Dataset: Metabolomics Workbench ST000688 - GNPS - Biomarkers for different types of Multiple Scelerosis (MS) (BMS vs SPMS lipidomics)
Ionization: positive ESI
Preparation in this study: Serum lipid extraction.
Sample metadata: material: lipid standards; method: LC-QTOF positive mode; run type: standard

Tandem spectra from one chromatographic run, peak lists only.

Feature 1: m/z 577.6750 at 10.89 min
mz:
137.133
rel_int:
100

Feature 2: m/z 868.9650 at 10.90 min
mz:
579.532 580.536 581.539
rel_int:
30 93 100

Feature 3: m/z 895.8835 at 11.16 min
mz:
579.533 580.536 607.564 608.568 650.618
rel_int:
24 42 42 100 2

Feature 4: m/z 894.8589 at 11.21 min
mz:
579.532 593.553 607.564 621.580 635.590 649.608 792.549 891.957 894.846
rel_int:
35 2 69 3 2 3 2 1 100

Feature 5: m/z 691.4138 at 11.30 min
mz:
301.140 413.265 691.415
rel_int:
34 100 26

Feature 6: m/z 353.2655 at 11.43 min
mz:
74.097 75.101 128.953 232.919 250.926 292.979 353.265
rel_int:
33 6 2 10 7 7 100

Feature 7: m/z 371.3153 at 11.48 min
mz:
57.071 71.087 73.047 101.059 111.044 129.054 147.064 241.178 248.987 250.965 259.189 266.997 281.052 285.010 355.069 355.216 356.223 371.314
rel_int:
4 3 14 13 16 65 15 12 5 8 14 43 11 16 100 7 4 31

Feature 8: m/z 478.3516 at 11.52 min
mz:
88.076 88.112 478.352
rel_int:
17 100 14

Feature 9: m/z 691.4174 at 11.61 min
mz:
301.140 413.264 691.417
rel_int:
34 100 24

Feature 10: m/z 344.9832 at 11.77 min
mz:
104.991 155.031 165.004 173.041 181.013 226.993 229.103 262.980 284.952 285.166 303.177 304.150 328.082 328.207 344.983
rel_int:
22 15 4 6 3 2 11 90 2 100 10 2 33 3 73

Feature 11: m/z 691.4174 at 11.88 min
mz:
301.141 413.265 691.417
rel_int:
33 100 24

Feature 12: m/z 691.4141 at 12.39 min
mz:
301.140 413.265 691.416
rel_int:
31 100 26
